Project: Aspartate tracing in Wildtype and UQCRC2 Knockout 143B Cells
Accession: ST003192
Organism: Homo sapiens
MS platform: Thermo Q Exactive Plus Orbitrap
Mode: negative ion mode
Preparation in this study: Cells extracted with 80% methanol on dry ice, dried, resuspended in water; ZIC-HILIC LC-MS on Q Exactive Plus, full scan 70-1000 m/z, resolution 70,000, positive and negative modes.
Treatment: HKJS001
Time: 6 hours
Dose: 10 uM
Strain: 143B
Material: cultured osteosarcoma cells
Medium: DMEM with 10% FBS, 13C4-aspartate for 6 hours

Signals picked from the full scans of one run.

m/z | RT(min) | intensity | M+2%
197.081 | 2.19 | 2.9e4 | -
182.045 | 2.19 | 2.8e4 | -
417.212 | 2.19 | 2.7e4 | -
138.055 | 2.19 | 2.7e4 | -
219.983 | 2.19 | 2.5e4 | -
115.002 | 2.19 | 2.4e4 | -
229.144 | 2.20 | 3.1e4 | -
260.113 | 2.20 | 2.9e4 | -
385.209 | 2.20 | 2.3e4 | -
400.197 | 2.22 | 4.2e4 | -
125.899 | 2.22 | 4.1e4 | -
116.034 | 2.22 | 4.0e4 | -
261.134 | 2.22 | 3.9e4 | -
99.080 | 2.22 | 3.0e4 | -
181.122 | 2.22 | 2.9e4 | -
227.092 | 2.22 | 2.8e4 | -
128.070 | 2.22 | 2.5e4 | -
157.128 | 2.24 | 6.7e4 | -
152.034 | 2.24 | 3.5e4 | -
139.006 | 2.27 | 5.9e4 | -
162.892 | 2.27 | 3.3e4 | -
234.872 | 2.27 | 3.2e4 | -
201.076 | 2.27 | 2.9e4 | -
125.898 | 2.27 | 2.8e4 | -
107.035 | 2.29 | 2.3e5 | -
132.055 | 2.29 | 1.5e5 | -
94.992 | 2.29 | 3.8e4 | -
187.060 | 2.29 | 3.3e4 | -
172.097 | 2.29 | 3.1e4 | -
124.050 | 2.29 | 3.1e4 | -
237.870 | 2.29 | 2.9e4 | -
139.039 | 2.29 | 2.9e4 | -
186.084 | 2.29 | 2.5e4 | -
114.935 | 2.32 | 4.5e4 | -
275.104 | 2.32 | 2.7e4 | -
238.869 | 2.34 | 3.1e4 | -
154.946 | 2.34 | 2.9e4 | -
215.959 | 2.34 | 2.5e4 | -
160.891 | 2.34 | 2.4e4 | -
99.924 | 2.36 | 3.8e4 | -
129.037 | 2.36 | 3.2e4 | -
97.064 | 2.36 | 3.0e4 | -
186.157 | 2.36 | 3.0e4 | -
156.138 | 2.36 | 2.8e4 | -
157.058 | 2.36 | 2.4e4 | -
90.008 | 2.39 | 2.2e5 | -
125.899 | 2.39 | 4.9e4 | -
179.055 | 2.39 | 2.3e4 | -
157.115 | 2.41 | 8.6e4 | -
157.128 | 2.41 | 8.1e4 | -
196.010 | 2.41 | 6.2e4 | -
167.835 | 2.41 | 3.4e4 | -
186.120 | 2.41 | 3.2e4 | -
197.081 | 2.41 | 3.0e4 | -
105.934 | 2.41 | 3.0e4 | -
84.989 | 2.41 | 2.9e4 | -
240.870 | 2.42 | 4.0e4 | -
109.039 | 2.44 | 1.8e5 | -
132.055 | 2.44 | 1.7e5 | -
83.024 | 2.44 | 1.7e5 | -
74.023 | 2.44 | 1.6e5 | -
91.029 | 2.44 | 8.4e4 | -
120.055 | 2.44 | 8.1e4 | -
118.040 | 2.44 | 7.4e4 | -
121.051 | 2.44 | 6.9e4 | -
148.050 | 2.44 | 5.5e4 | -
105.044 | 2.44 | 5.1e4 | -
92.024 | 2.44 | 5.1e4 | -
82.040 | 2.44 | 4.3e4 | -
81.044 | 2.44 | 4.1e4 | -
120.044 | 2.44 | 3.4e4 | -
180.032 | 2.44 | 3.2e4 | -
198.113 | 2.44 | 3.2e4 | -
186.077 | 2.44 | 2.9e4 | -
99.019 | 2.44 | 2.5e4 | -
166.086 | 2.44 | 2.4e4 | -
192.066 | 2.46 | 2.2e5 | -
125.899 | 2.46 | 4.5e4 | -
115.002 | 2.46 | 3.4e4 | -
150.055 | 2.46 | 3.0e4 | -
139.002 | 2.46 | 2.4e4 | -
157.058 | 2.49 | 2.4e4 | -
170.100 | 2.49 | 2.4e4 | -
150.001 | 2.51 | 5.6e4 | -
126.091 | 2.51 | 3.0e4 | -
241.119 | 2.51 | 4.7e4 | -
157.116 | 2.53 | 7.8e4 | -
158.128 | 2.53 | 3.7e4 | -
108.020 | 2.56 | 3.6e4 | -
113.096 | 2.56 | 2.6e4 | -
165.091 | 2.56 | 2.4e4 | -
874.672 | 2.58 | 2.9e4 | -
187.106 | 2.58 | 2.5e4 | -
230.985 | 2.58 | 2.4e4 | -
157.128 | 2.61 | 8.5e4 | -
105.988 | 2.61 | 7.9e4 | -
119.034 | 2.61 | 3.4e4 | -
142.094 | 2.61 | 2.8e4 | -
127.014 | 2.63 | 4.2e4 | -
93.000 | 2.63 | 3.2e4 | -
113.034 | 2.63 | 2.8e4 | -
220.064 | 2.66 | 5.2e4 | -
143.034 | 2.66 | 4.3e4 | -
128.070 | 2.66 | 2.8e4 | -
105.054 | 2.66 | 2.7e4 | -
159.029 | 2.66 | 2.3e4 | -
250.026 | 2.66 | 9.9e4 | -
108.020 | 2.68 | 4.4e4 | -
125.898 | 2.68 | 3.7e4 | -
181.991 | 2.68 | 3.6e4 | -
283.277 | 2.68 | 2.6e4 | -
107.035 | 2.70 | 1.7e5 | -
132.055 | 2.70 | 1.4e5 | -
118.040 | 2.70 | 6.0e4 | -
105.044 | 2.70 | 5.1e4 | -
157.113 | 2.70 | 4.0e4 | -
82.040 | 2.70 | 3.4e4 | -
187.060 | 2.70 | 2.6e4 | -
127.896 | 2.70 | 2.3e4 | -
251.018 | 2.71 | 2.8e4 | -
156.110 | 2.73 | 2.8e4 | -
157.112 | 2.75 | 2.9e4 | -
134.046 | 2.78 | 1.8e5 | -
134.864 | 2.78 | 3.9e4 | -
214.188 | 2.78 | 3.2e4 | -
102.063 | 2.78 | 3.1e4 | -
183.065 | 2.78 | 2.7e4 | -
163.075 | 2.78 | 2.3e4 | -
157.128 | 2.80 | 8.2e4 | -
144.073 | 2.80 | 3.6e4 | -
186.157 | 2.80 | 3.2e4 | -
211.097 | 2.80 | 2.9e4 | -
201.076 | 2.80 | 2.7e4 | -
201.149 | 2.80 | 2.7e4 | -
111.080 | 2.80 | 2.7e4 | -
144.065 | 2.80 | 2.6e4 | -
108.020 | 2.83 | 4.6e4 | -
125.899 | 2.83 | 3.3e4 | -
126.091 | 2.83 | 2.6e4 | -
164.107 | 2.83 | 2.6e4 | -
90.008 | 2.85 | 2.0e5 | -
208.097 | 2.85 | 3.1e4 | -
132.047 | 2.85 | 2.7e4 | -
170.089 | 2.85 | 2.5e4 | -
197.081 | 2.85 | 2.4e4 | -
116.933 | 2.88 | 3.0e4 | -
74.023 | 2.90 | 1.4e5 | -
132.866 | 2.90 | 5.7e4 | -
114.935 | 2.90 | 4.4e4 | -
98.948 | 2.90 | 3.7e4 | -
117.927 | 2.90 | 3.6e4 | -
81.044 | 2.90 | 3.0e4 | -
139.039 | 2.90 | 2.8e4 | -
124.050 | 2.90 | 2.4e4 | -
157.186 | 2.90 | 2.3e4 | -
84.950 | 2.90 | 2.3e4 | -
135.944 | 2.92 | 1.3e5 | -
188.092 | 2.92 | 7.9e4 | -
157.115 | 2.92 | 7.8e4 | -
165.054 | 2.92 | 4.7e4 | -
100.039 | 2.92 | 4.3e4 | -
209.117 | 2.92 | 3.2e4 | -
187.060 | 2.92 | 2.9e4 | -
112.998 | 2.92 | 2.8e4 | -
191.056 | 2.95 | 6.6e4 | -
133.086 | 2.95 | 3.8e4 | -
165.091 | 2.95 | 2.5e4 | -
108.020 | 2.97 | 5.3e4 | -
178.050 | 2.97 | 3.6e4 | -
846.585 | 2.97 | 2.9e4 | -
156.138 | 2.97 | 2.9e4 | -
134.035 | 2.97 | 2.7e4 | -
126.018 | 2.97 | 2.6e4 | -
93.000 | 2.97 | 2.6e4 | -
148.042 | 3.00 | 3.6e4 | -
198.953 | 3.00 | 2.8e4 | -
192.049 | 3.02 | 4.5e4 | -
105.054 | 3.02 | 2.7e4 | -
208.097 | 3.02 | 2.5e4 | -
79.956 | 3.02 | 2.5e4 | -
241.082 | 3.05 | 2.5e4 | -
157.128 | 3.07 | 8.4e4 | -
125.034 | 3.07 | 4.9e4 | -
275.032 | 3.07 | 3.2e4 | -
178.902 | 3.07 | 3.0e4 | -
92.020 | 3.07 | 2.6e4 | -
211.169 | 3.09 | 3.0e4 | -
139.111 | 3.09 | 2.9e4 | -
102.063 | 3.09 | 2.6e4 | -
84.950 | 3.09 | 2.5e4 | -
165.077 | 3.09 | 2.3e4 | -
98.023 | 3.12 | 2.0e5 | -
186.084 | 3.12 | 3.0e4 | -
134.035 | 3.14 | 4.1e4 | -
158.128 | 3.14 | 3.7e4 | -
184.097 | 3.14 | 3.2e4 | -
82.040 | 3.14 | 3.0e4 | -
93.030 | 3.14 | 2.4e4 | -
154.094 | 3.14 | 2.3e4 | -
114.935 | 3.17 | 4.1e4 | -
187.060 | 3.17 | 3.0e4 | -
141.018 | 3.17 | 2.9e4 | -
157.058 | 3.17 | 2.3e4 | -
194.905 | 3.19 | 1.0e5 | -
454.111 | 3.19 | 3.7e4 | -
143.914 | 3.19 | 3.5e4 | -
93.008 | 3.19 | 2.4e4 | -
91.039 | 3.19 | 2.3e4 | -
130.040 | 3.22 | 5.4e4 | -
186.157 | 3.22 | 3.2e4 | -
223.181 | 3.22 | 2.4e4 | -
157.115 | 3.24 | 7.5e4 | -
121.051 | 3.24 | 4.5e4 | -
672.614 | 3.24 | 4.4e4 | -
157.131 | 3.24 | 3.5e4 | -
150.066 | 3.24 | 3.0e4 | -
99.080 | 3.24 | 3.0e4 | -
195.102 | 3.24 | 2.8e4 | -
133.051 | 3.24 | 2.5e4 | -
92.024 | 3.26 | 3.9e4 | -
111.080 | 3.26 | 2.6e4 | -
197.081 | 3.26 | 2.4e4 | -
152.034 | 3.26 | 2.4e4 | -
176.037 | 3.29 | 1.2e5 | -
114.935 | 3.29 | 4.3e4 | -
177.091 | 3.29 | 3.3e4 | -
116.933 | 3.29 | 2.9e4 | -
113.096 | 3.29 | 2.8e4 | -
125.898 | 3.29 | 2.7e4 | -
176.020 | 3.31 | 3.8e4 | -
164.107 | 3.31 | 3.3e4 | -
172.097 | 3.31 | 2.6e4 | -
179.055 | 3.31 | 2.3e4 | -
273.076 | 3.34 | 4.8e4 | -
125.899 | 3.34 | 2.7e4 | -
154.050 | 3.34 | 2.3e4 | -
115.039 | 3.36 | 2.2e5 | -
157.187 | 3.36 | 2.4e4 | -
113.034 | 3.36 | 2.4e4 | -
169.833 | 3.36 | 2.4e4 | -
157.128 | 3.39 | 8.3e4 | -
252.087 | 3.39 | 4.7e4 | -
131.089 | 3.39 | 3.2e4 | -
198.113 | 3.39 | 3.1e4 | -
159.029 | 3.39 | 2.7e4 | -
166.086 | 3.39 | 2.6e4 | -
215.164 | 3.39 | 2.4e4 | -
208.097 | 3.39 | 2.3e4 | -
193.086 | 3.39 | 2.3e4 | -
108.020 | 3.41 | 5.0e4 | -
139.111 | 3.41 | 2.8e4 | -
163.075 | 3.41 | 2.6e4 | -
227.103 | 3.41 | 2.4e4 | -
90.008 | 3.43 | 2.1e5 | -
201.076 | 3.43 | 2.8e4 | -
139.039 | 3.46 | 2.9e4 | -
187.060 | 3.46 | 2.8e4 | -
91.039 | 3.46 | 2.6e4 | -
167.835 | 3.46 | 2.4e4 | -
130.094 | 3.48 | 1.8e5 | -
158.128 | 3.48 | 3.8e4 | -
283.278 | 3.48 | 2.7e4 | -
156.110 | 3.48 | 2.5e4 | -
157.058 | 3.48 | 2.4e4 | -
211.144 | 3.48 | 2.3e4 | -
157.115 | 3.51 | 7.8e4 | -
84.989 | 3.51 | 3.4e4 | -
105.054 | 3.51 | 2.6e4 | -
108.020 | 3.53 | 4.1e4 | -
119.034 | 3.53 | 3.4e4 | -
180.991 | 3.53 | 3.3e4 | -
159.029 | 3.53 | 2.3e4 | -
157.128 | 3.56 | 8.4e4 | -
169.833 | 3.56 | 2.8e4 | -
105.033 | 3.58 | 3.6e4 | -
167.978 | 3.58 | 3.3e4 | -
97.064 | 3.58 | 2.9e4 | -
113.096 | 3.58 | 2.6e4 | -
673.617 | 3.59 | 2.3e4 | -
218.103 | 3.61 | 1.1e5 | -
114.935 | 3.61 | 3.9e4 | -
74.992 | 3.61 | 3.2e4 | -
85.998 | 3.61 | 3.2e4 | -
179.055 | 3.61 | 3.0e4 | -
111.080 | 3.61 | 2.7e4 | -
98.023 | 3.63 | 2.0e5 | -
132.055 | 3.63 | 1.7e5 | -
139.075 | 3.63 | 1.4e5 | -
91.029 | 3.63 | 1.0e5 | -
120.055 | 3.63 | 8.8e4 | -
121.051 | 3.63 | 7.8e4 | -
145.049 | 3.63 | 7.5e4 | -
134.035 | 3.63 | 7.1e4 | -
118.040 | 3.63 | 6.3e4 | -
105.044 | 3.63 | 6.2e4 | -
148.050 | 3.63 | 5.9e4 | -
107.043 | 3.63 | 4.7e4 | -
108.044 | 3.63 | 4.5e4 | -
150.066 | 3.63 | 4.1e4 | -
186.077 | 3.63 | 4.0e4 | -
124.050 | 3.63 | 3.7e4 | -
258.920 | 3.63 | 3.6e4 | -
112.998 | 3.63 | 2.6e4 | -
157.186 | 3.63 | 2.4e4 | -
157.115 | 3.65 | 8.0e4 | -
146.965 | 3.65 | 5.1e4 | -
108.020 | 3.65 | 3.6e4 | -
93.030 | 3.65 | 3.1e4 | -
213.011 | 3.65 | 2.8e4 | -
200.136 | 3.65 | 2.3e4 | -
125.899 | 3.68 | 5.1e4 | -
122.060 | 3.68 | 3.4e4 | -
156.110 | 3.70 | 2.9e4 | -
207.011 | 3.70 | 2.4e4 | -
215.128 | 3.73 | 4.4e4 | -
283.280 | 3.73 | 2.9e4 | -
93.044 | 3.73 | 2.5e4 | -
138.055 | 3.75 | 5.1e4 | -
108.020 | 3.75 | 4.8e4 | -
150.055 | 3.78 | 2.3e5 | -
137.034 | 3.78 | 7.3e4 | -
211.169 | 3.78 | 3.5e4 | -
201.149 | 3.78 | 2.5e4 | -
186.084 | 3.78 | 2.5e4 | -
197.081 | 3.78 | 2.5e4 | -
84.950 | 3.78 | 2.5e4 | -
80.964 | 3.80 | 1.9e5 | -
114.935 | 3.80 | 4.8e4 | -
178.902 | 3.80 | 3.1e4 | -
152.034 | 3.80 | 3.0e4 | -
125.034 | 3.80 | 2.7e4 | -
135.986 | 3.80 | 2.6e4 | -
85.028 | 3.82 | 2.4e5 | -
191.081 | 3.82 | 7.5e4 | -
125.899 | 3.82 | 4.3e4 | -
143.914 | 3.82 | 3.0e4 | -
208.097 | 3.82 | 3.0e4 | -
99.080 | 3.82 | 2.9e4 | -
136.050 | 3.82 | 2.6e4 | -
170.089 | 3.82 | 2.3e4 | -
126.029 | 3.85 | 2.8e4 | -
312.011 | 3.85 | 2.4e4 | -
195.102 | 3.85 | 2.3e4 | -
107.049 | 3.87 | 1.3e5 | -
157.128 | 3.87 | 8.4e4 | -
377.142 | 3.87 | 6.5e4 | -
179.070 | 3.87 | 3.2e4 | -
74.992 | 3.87 | 2.5e4 | -
163.075 | 3.87 | 2.3e4 | -
820.570 | 3.90 | 2.7e4 | -
131.089 | 3.90 | 2.6e4 | -
198.113 | 3.90 | 2.5e4 | -
152.107 | 3.90 | 2.3e4 | -
181.122 | 3.90 | 2.3e4 | -
84.989 | 3.92 | 2.8e4 | -
80.964 | 3.95 | 1.7e5 | -
120.044 | 3.95 | 3.2e4 | -
112.998 | 3.95 | 2.9e4 | -
144.073 | 3.95 | 2.7e4 | -
173.045 | 3.95 | 2.6e4 | -
157.186 | 3.95 | 2.4e4 | -
102.063 | 3.95 | 2.4e4 | -
156.110 | 3.95 | 2.3e4 | -
115.039 | 3.97 | 2.1e5 | -
157.115 | 3.97 | 8.4e4 | -
355.097 | 3.97 | 4.1e4 | -
156.102 | 3.97 | 4.0e4 | -
144.065 | 3.97 | 3.3e4 | -
121.039 | 3.99 | 2.4e5 | -
114.935 | 3.99 | 5.0e4 | -
108.020 | 3.99 | 5.0e4 | -
125.898 | 3.99 | 3.2e4 | -
79.956 | 3.99 | 2.9e4 | -
156.138 | 3.99 | 2.9e4 | -
145.013 | 4.02 | 1.2e5 | -
206.046 | 4.02 | 7.7e4 | -
95.024 | 4.02 | 3.4e4 | -
180.991 | 4.02 | 3.2e4 | -
82.040 | 4.02 | 2.9e4 | -
149.059 | 4.02 | 2.7e4 | -
197.081 | 4.02 | 2.6e4 | -
207.138 | 4.02 | 2.4e4 | -
84.950 | 4.02 | 2.4e4 | -
209.117 | 4.02 | 2.3e4 | -
127.002 | 4.04 | 5.1e4 | -
187.107 | 4.04 | 4.1e4 | -
81.044 | 4.04 | 3.9e4 | -
154.946 | 4.04 | 3.9e4 | -
93.030 | 4.04 | 2.8e4 | -
129.037 | 4.04 | 2.5e4 | -
114.935 | 4.07 | 4.0e4 | -
192.032 | 4.09 | 9.6e4 | -
195.102 | 4.09 | 2.6e4 | -
134.046 | 4.12 | 9.3e4 | -
157.129 | 4.12 | 7.3e4 | -
108.020 | 4.12 | 4.2e4 | -
198.953 | 4.12 | 3.4e4 | -
251.032 | 4.12 | 3.1e4 | -
159.029 | 4.12 | 2.9e4 | -
131.089 | 4.12 | 2.6e4 | -
